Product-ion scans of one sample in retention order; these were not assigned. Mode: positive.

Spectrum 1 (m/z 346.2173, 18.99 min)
	(330.329,4)
	(329.331,11)
	(325.099,3)
	(314.247,3)
	(311.238,100)
	(305.211,3)
	(303.061,2)
	(302.185,4)
	(288.219,6)
	(272.187,7)
	(262.213,5)
	(258.233,2)
	(244.306,3)
	(234.213,11)
	(224.253,7)
	(220.260,2)
	(208.099,5)
	(207.085,99)
	(202.202,3)
	(177.061,2)
	(173.074,3)
	(163.957,2)
	(157.151,3)
	(137.096,3)
	(123.071,6)
	(80.971,4)

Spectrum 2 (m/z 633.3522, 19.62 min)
	(633.356,8)
	(570.350,4)
	(539.333,3)
	(419.231,36)
	(383.254,13)
	(356.231,8)
	(353.243,3)
	(242.139,6)
	(218.131,10)
	(216.123,100)
	(202.108,11)
	(176.092,4)
	(162.069,2)
	(159.065,11)
	(136.053,38)
	(124.112,4)
	(123.117,26)
	(115.039,5)
	(102.091,2)
	(100.075,6)

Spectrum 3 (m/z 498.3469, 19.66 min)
	(481.512,11)
	(480.476,100)
	(478.527,3)
	(453.452,3)
	(437.281,25)
	(435.453,2)
	(186.093,4)
	(185.106,10)
	(184.095,10)
	(104.143,2)

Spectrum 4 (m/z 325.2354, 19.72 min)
	(308.225,10)
	(307.290,100)
	(298.335,32)
	(289.320,16)
	(283.351,9)
	(282.355,6)
	(279.243,4)
	(267.328,8)
	(265.189,10)
	(257.265,6)
	(255.250,6)
	(253.272,20)
	(247.226,4)
	(239.173,4)
	(237.209,6)
	(213.214,4)
	(209.154,5)
	(205.139,13)
	(203.141,5)
	(179.143,4)
	(171.202,12)
	(167.125,6)
	(165.202,10)
	(151.098,7)
	(137.108,4)
	(127.106,5)
	(114.058,8)
	(105.114,4)

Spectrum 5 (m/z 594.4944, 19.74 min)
	(585.947,3)
	(577.545,100)
	(576.504,21)
	(558.361,3)
	(539.428,3)
	(536.448,11)
	(535.324,12)
	(534.459,13)
	(533.079,2)
	(531.962,3)
	(507.375,4)
	(505.415,12)
	(492.452,4)
	(488.150,3)
	(479.064,2)
	(433.370,26)
	(431.987,3)
	(386.449,2)
	(371.442,3)
	(361.370,8)
	(360.195,3)
	(359.412,3)
	(340.064,7)
	(289.268,35)
	(243.153,3)
	(217.137,11)
	(184.084,19)
	(145.095,16)

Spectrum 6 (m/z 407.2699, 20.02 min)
	(399.258,10)
	(388.471,28)
	(375.327,24)
	(371.409,29)
	(366.395,14)
	(363.300,33)
	(362.249,11)
	(361.219,24)
	(351.351,29)
	(350.298,21)
	(349.427,36)
	(347.395,100)
	(335.208,21)
	(309.069,13)
	(307.358,28)
	(305.331,15)
	(295.274,11)
	(291.279,36)
	(285.261,30)
	(277.210,16)
	(258.017,13)
	(257.314,33)
	(239.182,73)
	(193.160,10)
	(177.163,18)
	(163.178,15)
	(133.151,26)
	(113.048,13)

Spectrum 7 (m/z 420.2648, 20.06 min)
	(411.679,6)
	(403.218,59)
	(402.325,100)
	(385.391,4)
	(384.456,14)
	(378.241,8)
	(377.257,6)
	(363.297,15)
	(362.209,9)
	(360.439,15)
	(357.289,7)
	(350.421,4)
	(343.182,13)
	(340.195,6)
	(334.228,4)
	(313.184,4)
	(288.101,4)
	(276.164,4)
	(273.301,6)
	(267.180,7)
	(254.173,6)
	(233.110,4)
	(230.256,5)
	(210.253,5)
	(205.168,6)
	(199.083,5)
	(171.169,7)
	(123.022,6)

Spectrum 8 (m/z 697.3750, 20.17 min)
	(697.368,27)
	(674.531,5)
	(639.322,100)
	(629.576,5)
	(614.311,4)
	(611.326,71)
	(583.258,22)
	(433.153,9)
	(409.821,4)
	(369.182,37)
	(283.263,7)
	(235.126,8)
	(197.076,5)
	(192.237,4)
	(187.017,4)
	(145.037,3)
	(94.926,3)

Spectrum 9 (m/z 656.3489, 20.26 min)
	(648.047,6)
	(639.488,100)
	(638.502,35)
	(622.649,5)
	(620.265,8)
	(612.313,5)
	(611.549,5)
	(605.913,5)
	(598.354,8)
	(593.481,7)
	(571.622,12)
	(556.530,5)
	(553.445,4)
	(519.512,4)
	(518.436,6)
	(486.271,4)
	(471.776,14)
	(463.473,7)
	(447.533,5)
	(443.456,5)
	(428.364,4)
	(393.333,7)
	(389.379,8)
	(345.271,4)
	(327.287,4)
	(241.277,4)
	(215.241,5)
	(185.224,9)

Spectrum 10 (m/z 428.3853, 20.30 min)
	(428.382,16)
	(359.028,38)
	(341.016,35)
	(309.278,40)
	(308.009,13)
	(242.221,25)
	(220.924,11)
	(214.181,22)
	(208.953,41)
	(207.218,10)
	(187.174,12)
	(159.902,11)
	(157.092,12)
	(156.180,14)
	(120.929,10)
	(111.044,18)
	(98.984,100)

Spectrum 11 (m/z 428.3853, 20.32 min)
	(411.400,68)
	(410.348,61)
	(393.333,19)
	(383.338,93)
	(382.291,26)
	(371.145,15)
	(370.299,16)
	(369.363,17)
	(368.080,24)
	(365.445,51)
	(359.159,27)
	(351.387,12)
	(343.205,9)
	(341.011,100)
	(330.853,14)
	(325.299,9)
	(318.870,45)
	(316.208,16)
	(311.352,9)
	(309.294,42)
	(281.076,13)
	(269.213,14)
	(262.182,10)
	(247.115,9)
	(242.214,15)
	(232.175,9)
	(141.078,12)
	(129.165,12)

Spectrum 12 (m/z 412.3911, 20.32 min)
	(394.304,14)
	(370.127,22)
	(356.362,16)
	(328.083,33)
	(301.139,28)
	(301.108,42)
	(273.180,18)
	(264.990,12)
	(260.078,15)
	(242.095,100)
	(208.250,17)
	(189.015,15)
	(128.954,50)
	(118.895,16)
	(117.885,16)
	(113.101,13)
	(93.030,14)

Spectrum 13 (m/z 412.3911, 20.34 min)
	(395.378,100)
	(394.382,51)
	(392.350,7)
	(380.385,7)
	(376.426,5)
	(370.252,22)
	(368.313,10)
	(367.450,17)
	(366.372,7)
	(365.392,8)
	(356.358,12)
	(353.359,9)
	(352.409,36)
	(350.320,5)
	(349.377,19)
	(336.370,5)
	(335.319,5)
	(309.376,14)
	(304.855,4)
	(301.226,16)
	(299.281,5)
	(267.282,6)
	(258.063,6)
	(252.227,7)
	(197.168,4)
	(190.148,5)
	(181.090,8)
	(120.978,6)

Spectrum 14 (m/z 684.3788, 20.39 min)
	(639.321,100)
	(621.310,5)
	(611.327,85)
	(583.259,25)
	(569.402,7)
	(555.265,5)
	(527.197,5)
	(433.154,20)
	(387.194,5)
	(377.092,7)
	(369.183,61)
	(331.131,2)
	(313.120,5)
	(283.111,2)
	(253.136,3)
	(243.151,2)
	(235.125,6)
	(197.073,4)
	(181.027,4)
	(179.062,4)

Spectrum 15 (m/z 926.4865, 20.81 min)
	(909.574,64)
	(908.741,17)
	(892.480,12)
	(891.596,100)
	(890.344,9)
	(873.614,76)
	(861.663,9)
	(797.642,11)
	(759.535,61)
	(741.514,36)
	(703.521,13)
	(635.458,10)
	(625.376,15)
	(623.501,17)
	(621.497,10)
	(609.435,36)
	(587.304,12)
	(569.373,16)
	(517.442,8)
	(513.290,9)
	(501.377,10)
	(493.439,14)
	(475.350,28)
	(457.378,14)
	(419.293,26)
	(327.271,41)
	(325.147,36)
	(191.072,11)

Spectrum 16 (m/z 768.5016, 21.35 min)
	(751.510,12)
	(750.602,11)
	(736.536,6)
	(725.310,5)
	(723.538,9)
	(721.655,82)
	(711.658,4)
	(709.661,23)
	(693.596,12)
	(671.072,6)
	(669.879,5)
	(665.308,9)
	(627.722,14)
	(599.506,18)
	(585.561,5)
	(572.470,5)
	(571.381,68)
	(481.479,32)
	(468.225,10)
	(454.441,6)
	(453.367,100)
	(406.437,6)
	(399.298,42)
	(391.056,6)
	(371.271,27)
	(324.264,10)
	(284.194,5)
	(198.055,11)

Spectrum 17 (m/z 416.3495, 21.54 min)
	(403.332,5)
	(399.396,100)
	(398.252,45)
	(381.322,15)
	(374.177,7)
	(371.366,16)
	(370.337,11)
	(363.435,6)
	(361.256,20)
	(360.362,7)
	(358.844,11)
	(356.290,8)
	(353.410,25)
	(339.203,8)
	(335.380,9)
	(305.168,7)
	(299.226,6)
	(285.354,9)
	(282.232,6)
	(279.739,6)
	(252.183,6)
	(229.219,19)
	(223.094,11)
	(210.250,10)
	(209.166,7)
	(153.049,12)
	(136.072,7)
	(127.131,5)

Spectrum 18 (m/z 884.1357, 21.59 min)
	(867.698,14)
	(866.858,15)
	(865.935,5)
	(849.394,4)
	(825.878,7)
	(823.154,6)
	(821.732,6)
	(820.668,4)
	(810.554,5)
	(801.881,7)
	(799.545,12)
	(797.631,26)
	(773.212,5)
	(769.834,4)
	(768.793,4)
	(736.653,4)
	(698.744,4)
	(682.501,7)
	(679.717,5)
	(650.878,4)
	(602.463,5)
	(528.301,41)
	(527.669,11)
	(510.230,100)
	(507.256,5)
	(464.245,3)
	(340.141,34)
	(303.233,4)

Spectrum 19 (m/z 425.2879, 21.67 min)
	(417.398,4)
	(416.375,8)
	(408.415,70)
	(407.383,100)
	(398.838,5)
	(389.345,14)
	(384.185,5)
	(380.238,11)
	(379.363,16)
	(378.405,4)
	(369.266,6)
	(367.323,14)
	(365.358,38)
	(361.395,5)
	(351.346,13)
	(347.369,8)
	(337.271,5)
	(332.340,4)
	(323.238,8)
	(322.344,11)
	(313.291,7)
	(303.263,13)
	(296.151,8)
	(293.303,14)
	(285.172,4)
	(243.258,9)
	(226.039,6)
	(139.071,5)

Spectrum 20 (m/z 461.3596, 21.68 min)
	(461.363,44)
	(443.350,5)
	(418.241,100)
	(417.238,13)
	(400.229,3)
	(373.347,6)
	(308.922,3)
	(285.090,3)
	(258.989,3)
	(176.992,15)

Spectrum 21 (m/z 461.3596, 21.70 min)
	(452.867,3)
	(444.465,11)
	(443.399,56)
	(429.490,4)
	(425.401,3)
	(419.361,8)
	(418.342,100)
	(417.418,11)
	(416.409,5)
	(405.364,14)
	(403.865,4)
	(402.474,3)
	(401.343,12)
	(400.434,7)
	(398.350,3)
	(387.365,5)
	(385.274,3)
	(374.407,9)
	(373.458,5)
	(340.937,3)
	(339.343,4)
	(330.411,4)
	(307.282,6)
	(303.350,4)
	(271.191,3)
	(256.267,3)
	(221.265,3)
	(195.011,3)

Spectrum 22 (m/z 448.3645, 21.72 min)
	(439.683,4)
	(432.187,7)
	(431.330,10)
	(430.365,12)
	(416.368,2)
	(412.298,2)
	(403.261,54)
	(392.323,3)
	(389.306,2)
	(388.324,4)
	(385.220,2)
	(371.189,13)
	(341.901,7)
	(329.223,3)
	(308.231,4)
	(290.187,4)
	(171.061,100)

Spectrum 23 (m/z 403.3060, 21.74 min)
	(284.267,82)
	(283.264,100)

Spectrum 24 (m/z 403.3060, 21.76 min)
	(386.272,3)
	(385.307,18)
	(375.414,3)
	(358.746,3)
	(347.263,4)
	(345.409,3)
	(343.305,7)
	(329.122,18)
	(284.317,67)
	(283.303,100)
	(244.146,14)
	(228.216,3)
	(171.192,9)
	(163.136,3)

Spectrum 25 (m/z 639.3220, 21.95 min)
	(621.373,5)
	(611.436,100)
	(583.351,27)
	(433.170,4)
	(369.221,12)

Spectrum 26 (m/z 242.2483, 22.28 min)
	(237.893,6)
	(225.954,5)
	(225.157,45)
	(224.205,100)
	(214.257,6)
	(210.182,11)
	(206.188,15)
	(201.165,7)
	(197.033,3)
	(187.133,17)
	(186.086,23)
	(185.219,4)
	(183.189,10)
	(182.051,39)
	(169.174,14)
	(167.037,11)
	(139.994,5)
	(138.003,6)
	(113.134,17)
	(112.105,10)
	(70.984,5)
	(57.083,11)
	(55.037,8)

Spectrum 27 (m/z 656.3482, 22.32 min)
	(639.605,11)
	(638.705,5)
	(637.669,3)
	(612.238,2)
	(611.494,26)
	(610.437,2)
	(598.711,8)
	(596.933,2)
	(580.591,100)
	(579.672,13)
	(571.630,3)

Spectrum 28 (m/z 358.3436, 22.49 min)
	(342.423,9)
	(341.340,100)
	(340.250,54)
	(330.379,22)
	(325.353,9)
	(311.231,6)
	(302.236,10)
	(301.349,11)
	(300.353,7)
	(299.083,17)
	(297.330,22)
	(295.195,9)
	(285.254,10)
	(282.341,16)
	(274.304,10)
	(273.198,10)
	(271.309,6)
	(255.157,10)
	(247.270,6)
	(245.985,10)
	(229.164,10)
	(219.053,15)
	(215.126,6)
	(191.234,22)
	(187.240,8)
	(184.030,9)
	(163.095,9)
	(137.012,9)

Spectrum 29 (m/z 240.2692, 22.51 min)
	(223.163,58)
	(222.226,100)
	(210.842,7)
	(209.121,11)
	(206.187,8)
	(199.215,25)
	(198.129,33)
	(196.182,13)
	(195.087,48)
	(183.193,12)
	(182.197,18)
	(181.111,41)
	(180.102,27)
	(169.089,50)
	(164.052,5)
	(160.001,7)
	(140.088,6)
	(138.106,36)
	(134.169,29)
	(124.145,12)
	(120.965,11)
	(111.117,9)
	(109.848,18)
	(99.078,9)
	(97.021,8)
	(86.031,15)
	(69.029,14)

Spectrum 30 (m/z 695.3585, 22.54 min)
	(689.281,27)
	(687.424,29)
	(686.650,100)
	(678.705,57)
	(677.440,77)
	(676.721,27)
	(666.144,32)
	(664.337,21)
	(660.502,23)
	(659.492,32)
	(655.168,25)
	(641.509,38)
	(639.385,90)
	(637.441,46)
	(636.425,27)
	(635.691,66)
	(610.373,36)
	(583.490,30)
	(570.796,45)
	(515.662,34)
	(510.551,23)
	(486.385,45)
	(470.688,57)
	(463.696,23)
	(461.385,24)
	(445.232,22)
	(377.436,37)
	(313.097,28)

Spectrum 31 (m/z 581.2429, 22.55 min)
	(581.245,100)
	(526.186,21)
	(525.183,98)
	(470.123,4)
	(469.120,24)
	(394.091,6)
	(393.088,52)
	(338.028,3)
	(337.025,37)
	(295.111,4)
	(239.048,8)
	(189.165,2)
	(147.118,6)

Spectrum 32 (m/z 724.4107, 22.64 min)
	(715.833,65)
	(707.719,24)
	(706.781,62)
	(705.603,19)
	(694.917,25)
	(690.725,21)
	(679.638,32)
	(675.474,100)
	(664.769,23)
	(663.684,20)
	(660.374,14)
	(659.473,33)
	(650.516,22)
	(637.415,56)
	(636.530,14)
	(626.692,16)
	(608.165,15)
	(600.710,24)
	(539.710,18)
	(509.597,21)
	(496.762,15)
	(425.398,14)
	(419.325,15)
	(398.818,19)
	(387.279,14)
	(361.253,53)
	(307.172,13)
	(183.986,28)

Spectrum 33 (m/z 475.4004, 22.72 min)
	(461.442,5)
	(460.401,19)
	(458.426,2)
	(457.410,6)
	(419.219,17)
	(403.316,9)
	(364.297,9)
	(363.299,100)
	(322.396,3)
	(321.275,28)
	(209.097,3)

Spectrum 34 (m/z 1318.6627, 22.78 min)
	(1302.212,100)
	(1301.110,95)
	(1299.943,6)
	(1279.254,9)
	(1258.332,14)
	(1256.968,10)
	(1255.667,5)
	(1236.900,6)
	(1216.146,32)
	(1202.648,8)
	(1198.567,26)
	(1028.454,9)
	(974.894,14)
	(930.971,8)
	(926.525,14)
	(899.847,18)
	(883.528,10)
	(772.234,4)
	(707.693,11)
	(680.353,12)
	(661.270,9)
	(487.369,18)
	(410.307,7)
	(399.438,6)
	(383.288,21)

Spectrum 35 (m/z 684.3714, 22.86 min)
	(639.314,47)
	(583.250,100)
	(582.246,28)
	(581.240,4)
	(550.828,3)
	(527.187,19)
	(526.187,6)
	(439.313,2)
	(394.088,5)
	(393.088,3)
	(359.029,9)
	(355.070,4)
	(341.018,7)
	(324.126,2)
	(199.810,2)
	(184.072,3)
	(151.838,2)
	(108.951,2)
	(108.949,2)
	(98.875,2)

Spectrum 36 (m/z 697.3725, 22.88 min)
	(660.289,2)
	(659.288,18)
	(637.306,70)
	(581.243,100)
	(525.180,13)
	(393.085,3)

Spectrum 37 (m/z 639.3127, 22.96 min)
	(639.313,17)
	(583.250,100)
	(582.247,23)
	(527.188,29)
	(526.184,15)
	(525.185,2)
	(470.120,2)
	(395.093,6)
	(394.090,8)
	(393.087,4)
	(338.028,3)
	(337.025,3)

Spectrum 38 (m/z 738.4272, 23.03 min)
	(721.239,100)
	(720.259,98)
	(719.255,15)
	(712.676,28)
	(708.695,33)
	(702.647,15)
	(678.641,47)
	(669.049,30)
	(662.623,31)
	(660.441,20)
	(659.522,29)
	(656.436,23)
	(654.679,22)
	(653.334,41)
	(651.532,23)
	(650.557,62)
	(640.743,27)
	(637.345,36)
	(628.717,15)
	(613.684,36)
	(608.046,39)
	(490.233,34)
	(487.249,23)
	(465.392,40)
	(438.651,48)
	(414.164,20)
	(400.849,31)
	(259.165,15)

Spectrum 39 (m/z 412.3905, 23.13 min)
	(412.389,7)
	(405.875,5)
	(394.367,10)
	(376.319,100)
	(351.909,4)
	(345.988,4)
	(317.701,4)
	(272.927,4)
	(257.061,7)
	(254.134,4)
	(239.046,11)
	(227.048,24)
	(159.081,14)
	(156.049,4)
	(153.061,3)
	(141.070,17)
	(138.127,4)
	(93.871,3)

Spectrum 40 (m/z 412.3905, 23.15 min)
	(396.728,3)
	(395.361,45)
	(393.368,12)
	(382.969,2)
	(380.439,4)
	(378.371,2)
	(377.316,7)
	(376.381,100)
	(370.302,7)
	(366.902,4)
	(354.411,14)
	(352.423,11)
	(349.380,5)
	(339.105,3)
	(327.320,4)
	(323.719,2)
	(299.296,2)
	(293.131,2)
	(282.284,3)
	(257.253,2)
	(254.296,5)
	(250.269,3)
	(227.047,3)
	(225.235,3)
	(202.197,3)
	(123.151,3)

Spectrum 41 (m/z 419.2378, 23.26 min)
	(401.314,8)
	(363.073,3)
	(341.192,2)
	(323.284,3)
	(297.138,100)
	(221.070,52)
	(219.111,8)
	(193.055,18)
	(181.135,2)
	(167.067,2)
	(117.010,32)

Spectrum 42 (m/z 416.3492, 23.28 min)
	(407.107,9)
	(405.413,21)
	(399.371,100)
	(398.276,77)
	(386.738,9)
	(374.402,9)
	(371.339,48)
	(361.358,15)
	(360.407,16)
	(359.275,14)
	(355.372,11)
	(353.404,20)
	(352.004,9)
	(346.156,12)
	(343.255,15)
	(340.281,9)
	(339.296,23)
	(338.259,9)
	(335.345,15)
	(331.393,10)
	(328.012,11)
	(317.263,10)
	(287.201,13)
	(262.198,11)
	(261.279,10)
	(193.177,8)
	(189.203,14)
	(123.119,9)

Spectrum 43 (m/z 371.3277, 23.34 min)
	(362.326,3)
	(355.125,63)
	(354.348,32)
	(353.334,42)
	(350.718,3)
	(343.253,5)
	(329.174,6)
	(316.151,5)
	(315.263,30)
	(312.183,7)
	(311.280,4)
	(301.270,3)
	(295.305,4)
	(287.189,10)
	(284.337,5)
	(283.280,100)
	(282.352,4)
	(271.302,5)
	(269.312,5)
	(268.330,30)
	(259.130,36)
	(245.136,6)
	(241.170,11)
	(231.158,11)
	(147.094,4)
	(133.047,3)
	(129.016,9)
	(90.091,3)

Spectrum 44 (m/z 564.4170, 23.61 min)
	(547.559,8)
	(546.479,8)
	(509.453,6)
	(508.476,40)
	(481.460,15)
	(480.469,100)

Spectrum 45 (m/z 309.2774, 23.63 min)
	(291.279,100)
	(277.295,4)
	(273.313,36)
	(267.243,4)
	(265.310,5)
	(253.273,8)
	(251.097,6)
	(249.247,4)
	(235.290,6)
	(233.244,19)
	(231.078,9)
	(207.167,7)
	(205.248,4)
	(193.134,12)
	(183.192,7)
	(179.153,5)
	(165.154,10)
	(155.059,10)
	(151.069,9)
	(139.120,4)
	(137.091,7)
	(135.152,4)
	(125.127,4)
	(123.121,6)
	(111.080,6)
	(109.148,4)
	(97.091,8)
	(83.115,3)

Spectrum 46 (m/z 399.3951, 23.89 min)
	(354.730,14)
	(348.886,14)
	(316.674,14)
	(313.035,15)
	(310.283,100)
	(296.297,54)
	(249.203,16)
	(243.178,14)
	(212.239,20)
	(199.072,39)
	(181.084,19)
	(144.876,12)
	(143.010,21)
	(128.954,32)
	(120.134,14)
	(119.028,18)
	(111.044,15)
	(111.037,12)
	(98.984,30)

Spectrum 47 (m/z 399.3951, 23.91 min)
	(382.449,10)
	(381.338,25)
	(369.303,2)
	(357.374,4)
	(355.246,6)
	(354.356,92)
	(353.270,11)
	(351.256,3)
	(343.316,10)
	(341.251,6)
	(339.957,3)
	(339.216,14)
	(336.396,7)
	(325.298,2)
	(310.340,4)
	(299.136,100)
	(296.333,10)
	(287.231,3)
	(283.292,3)
	(281.159,2)
	(277.308,2)
	(275.240,2)
	(273.205,6)
	(255.307,14)
	(251.188,2)
	(219.176,3)
	(198.980,17)
	(128.885,2)

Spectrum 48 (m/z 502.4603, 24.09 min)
	(485.523,4)
	(484.446,3)
	(390.374,100)
	(389.359,7)
	(363.353,42)
	(251.165,5)
	(140.016,6)

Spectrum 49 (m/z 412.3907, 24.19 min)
	(396.418,30)
	(395.389,100)
	(378.388,12)
	(377.388,15)
	(368.390,44)
	(367.330,63)
	(357.248,56)
	(355.372,11)
	(354.390,25)
	(353.296,83)
	(350.342,28)
	(339.372,28)
	(335.226,12)
	(328.262,12)
	(315.340,16)
	(311.296,17)
	(309.287,11)
	(302.307,9)
	(301.267,21)
	(291.218,13)
	(287.231,16)
	(271.881,12)
	(269.234,24)
	(255.141,28)
	(235.210,14)
	(231.172,42)
	(227.064,11)
	(155.171,19)

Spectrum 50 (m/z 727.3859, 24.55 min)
	(669.331,100)
	(613.270,82)
	(557.208,12)
	(369.183,27)

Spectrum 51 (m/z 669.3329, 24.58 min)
	(669.332,41)
	(613.270,100)
	(557.208,35)
	(501.145,4)
	(369.183,69)
	(313.121,8)
	(301.157,9)
	(283.110,3)
	(245.094,3)
	(181.026,10)

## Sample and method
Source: Homo sapiens
Instrument: LTQ Orbitrap Velos
Preparation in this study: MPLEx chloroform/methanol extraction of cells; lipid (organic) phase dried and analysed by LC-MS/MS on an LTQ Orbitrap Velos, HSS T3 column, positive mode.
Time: 48 h
Treatment: icMERS-CoV infection
Material: primary lung fibroblasts
Method: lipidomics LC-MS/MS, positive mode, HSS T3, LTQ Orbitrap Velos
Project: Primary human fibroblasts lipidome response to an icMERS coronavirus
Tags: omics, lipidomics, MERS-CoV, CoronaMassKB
